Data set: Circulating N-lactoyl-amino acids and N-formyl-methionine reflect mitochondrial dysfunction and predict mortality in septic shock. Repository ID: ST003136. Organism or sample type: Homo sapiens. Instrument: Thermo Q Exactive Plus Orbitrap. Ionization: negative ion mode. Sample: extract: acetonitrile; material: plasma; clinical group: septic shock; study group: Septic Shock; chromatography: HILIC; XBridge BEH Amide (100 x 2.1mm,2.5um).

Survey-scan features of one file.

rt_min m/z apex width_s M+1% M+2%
1.55 298.060 3.5e6 6 8 -
1.55 762.508 2.1e6 5 49 -
1.55 844.607 1.7e6 8 49 23
1.55 766.540 1.3e6 5 53 -
1.55 349.123 1.1e6 5 - -
1.55 435.203 1.1e6 6 27 -
1.57 294.056 1.5e8 7 13 4
1.57 157.123 7.4e6 6 9 -
1.57 169.123 6.6e6 7 11 -
1.57 198.023 2.6e6 6 8 -
1.57 336.032 2.1e6 6 13 39
1.57 162.056 1.4e6 6 9 -
1.59 422.128 2.3e6 6 19 -
1.59 227.997 2.1e6 7 10 -
1.59 217.978 1.8e6 6 10 61
1.59 246.075 1.8e6 7 25 -
1.59 79.957 1.2e6 3 - -
1.61 156.997 1.6e8 5 6 4
1.61 452.059 1.4e7 5 20 8
1.61 165.092 1.4e7 6 10 -
1.61 298.087 6.3e6 6 14 5
1.61 167.108 3.9e6 6 12 -
1.61 187.134 2.4e6 6 11 -
1.61 254.061 2.0e6 6 11 -
1.61 213.150 1.7e6 5 15 -
1.61 185.118 1.6e6 6 12 -
1.61 151.040 1.6e6 6 - -
1.61 157.996 1.3e6 5 - -
1.61 101.025 1.1e6 8 - -
1.63 143.108 1.4e7 5 8 -
1.63 233.013 7.1e6 11 10 4
1.63 303.055 4.5e6 6 13 5
1.63 151.024 3.4e6 5 11 -
1.63 211.134 1.5e6 6 - -
1.63 408.112 1.4e6 7 22 -
1.65 182.046 1.6e7 11 9 -
1.65 101.061 3.6e6 17 - -
1.65 153.056 2.1e6 7 10 -
1.67 129.056 7.1e7 14 7 1
1.67 357.051 6.1e6 7 13 4
1.69 141.017 1.7e6 16 - -
1.69 141.092 1.2e6 15 11 -
1.71 344.052 5.4e6 6 13 4
1.71 580.362 1.7e6 6 29 -
1.71 582.378 1.6e6 6 33 -
1.71 254.623 1.6e6 6 36 -
1.73 554.347 5.3e6 6 29 6
1.73 578.347 1.4e6 5 31 -
1.77 87.009 2.7e6 5 - -
1.80 416.157 2.4e7 7 19 4
1.80 90.019 1.3e6 6 - -
1.82 87.009 3.4e6 5 3 -
1.82 114.020 1.4e6 11 4 -
1.82 263.023 1.1e6 12 10 -
1.84 228.034 4.0e6 10 9 4
1.84 373.046 1.2e6 9 11 -
1.86 78.595 2.8e6 5 - -
1.86 468.187 2.5e6 9 23 6
1.86 113.097 1.5e6 13 8 -
1.86 90.019 1.2e6 7 - -
1.86 133.992 1.1e6 12 - -
1.88 243.056 1.2e6 13 11 8
1.90 87.009 2.6e6 7 - -
1.92 310.051 6.4e6 19 13 4
1.92 707.356 1.2e6 10 - -
1.94 115.040 9.2e6 16 6 1
1.94 254.982 2.3e6 8 6 4
1.94 664.219 2.3e6 16 33 10
2.00 115.076 1.7e6 12 - -
2.02 78.595 3.7e6 15 - -
2.06 80.917 1.3e6 5 - -
2.08 78.919 1.9e6 5 - -
2.08 165.056 1.3e6 20 - -
2.10 389.977 1.7e6 8 12 102
2.15 121.029 8.0e6 15 7 2
2.15 78.919 2.6e6 11 - -
2.15 159.103 2.2e6 19 10 -
2.15 422.953 1.5e6 13 - -
2.17 433.087 5.0e7 14 20 92
2.17 80.917 3.2e6 12 - -
2.17 353.184 2.7e6 35 21 -
2.17 353.179 1.8e6 34 22 -
2.17 424.950 1.4e6 14 11 -
2.23 353.380 1.3e6 33 21 -
2.23 353.132 1.2e6 33 18 -
2.25 101.025 2.5e6 8 - -
2.27 353.161 4.1e8 35 20 3
2.27 177.128 9.3e6 34 14 1
2.27 78.595 3.8e6 6 - -
2.27 101.061 1.4e6 9 - -
2.29 707.330 7.4e7 33 39 10
2.29 697.194 3.0e6 25 31 -
2.29 78.706 1.3e6 27 - -
2.31 121.029 6.0e6 8 - -
2.33 101.025 2.7e6 5 - -
2.35 131.071 2.0e6 7 - -
2.37 343.026 6.4e6 27 11 -
2.37 723.324 6.0e6 19 42 11
2.37 267.124 2.8e6 30 19 -
2.37 554.346 1.5e6 27 29 -
2.39 101.025 3.0e6 13 5 -
2.41 130.066 3.6e6 19 - -
2.41 101.061 1.7e6 20 - -
2.43 174.056 5.3e6 19 12 -
2.45 141.017 2.4e6 20 - -
2.53 131.071 3.1e6 12 7 -
2.53 194.046 1.7e6 10 10 -
2.53 127.040 1.6e6 16 6 -
2.53 85.005 1.1e6 51 - -
2.55 165.042 5.9e6 10 6 -
2.55 87.009 2.1e6 5 - -
2.55 255.631 1.1e6 7 32 -
2.57 192.067 1.8e7 10 11 -
2.57 204.067 3.8e6 16 11 -
2.57 236.093 1.5e6 9 11 -
2.57 94.981 1.5e6 11 - -
2.57 157.087 1.3e6 16 10 -
2.59 90.019 9.8e6 4 - -
2.59 367.140 2.6e6 13 19 -
2.59 448.307 2.3e6 12 32 5
2.59 206.082 1.8e6 11 13 -
2.59 469.172 1.4e6 15 25 5
2.61 389.091 1.3e6 11 18 -
2.63 149.028 1.1e6 10 6 -
2.63 197.068 1.1e6 12 8 -
2.65 87.009 5.1e7 21 3 1
2.65 90.019 2.2e7 6 - -
2.67 369.156 1.0e8 25 20 3
2.67 193.122 1.3e6 34 15 -
2.71 739.319 1.1e7 20 40 11
2.71 405.132 1.6e6 12 20 32
2.75 761.300 1.3e6 22 - -
2.77 117.056 1.1e7 25 6 -
2.77 432.151 1.8e6 8 22 4
2.79 221.067 2.8e6 12 8 2
2.79 88.013 1.1e6 8 - -
2.87 94.981 9.0e6 5 - -
2.89 178.042 2.2e6 7 - -
2.91 357.109 8.2e6 19 20 3
2.91 548.214 4.0e6 19 29 6
2.93 167.035 6.6e6 26 9 -
2.93 121.029 2.9e6 20 - -
2.93 309.102 1.9e6 13 16 5
2.93 379.091 1.3e6 19 22 -
2.93 177.971 1.2e6 6 - -
2.93 135.065 1.1e6 8 - -
2.97 246.044 5.9e6 13 9 5
3.03 465.144 3.3e6 19 22 -
3.09 141.017 2.8e6 13 - -
3.13 159.103 3.4e6 21 10 -
3.15 236.010 1.1e6 5 - -
3.17 129.019 2.2e6 15 - -
3.19 405.132 4.7e6 12 18 33
3.19 134.895 2.4e6 6 - -
3.21 135.031 6.4e6 10 4 -
3.21 144.045 3.6e6 12 - -
3.21 178.043 3.2e6 29 - -
3.21 113.055 1.9e6 3 - -
3.25 279.039 1.9e7 9 10 32
3.25 94.981 5.9e6 9 - -
3.25 238.049 3.5e6 9 11 37
3.25 191.020 3.1e6 26 8 -
3.25 134.895 2.9e6 15 - -
3.25 129.019 2.5e6 10 6 -
3.25 177.023 2.3e6 15 15 4
3.25 243.062 2.0e6 9 12 -
3.27 178.051 6.2e8 12 10 -
3.27 112.052 8.3e7 10 4 -
3.27 134.061 2.1e7 12 8 -
3.27 188.035 1.5e7 8 12 -
3.27 92.928 4.2e6 7 - -
3.27 113.055 3.7e6 5 6 -
3.27 179.048 2.4e6 12 6 -
3.27 77.040 1.1e6 8 7 -
3.28 214.028 2.2e7 10 11 33
3.30 353.161 9.6e6 12 18 2
3.30 389.137 1.8e6 10 17 26
3.32 383.135 1.1e7 8 20 -
3.32 177.972 2.5e6 13 11 -
3.32 334.118 1.4e6 8 16 38
3.34 385.151 1.4e7 9 18 3
3.34 148.028 1.2e7 9 5 36
3.34 440.138 3.2e6 12 23 4
3.34 239.093 2.7e6 9 14 -
3.34 193.062 2.4e6 9 12 -
3.34 255.135 2.1e6 15 13 -
3.34 268.065 1.2e6 10 - -
3.36 181.051 3.9e7 10 10 1
3.36 414.096 1.3e7 12 18 29
3.36 197.046 1.9e6 14 11 -
3.36 164.058 1.8e6 7 - -
3.40 281.055 1.6e7 8 10 32
3.46 157.037 1.8e6 9 5 -
3.48 309.102 2.0e6 21 13 5
3.48 305.055 1.2e6 9 13 33
3.50 470.087 1.5e6 15 21 4
3.60 368.117 1.7e6 6 17 -
3.62 428.077 3.6e6 7 17 -
3.62 176.039 1.4e6 24 - -
3.62 180.053 1.1e6 8 7 -
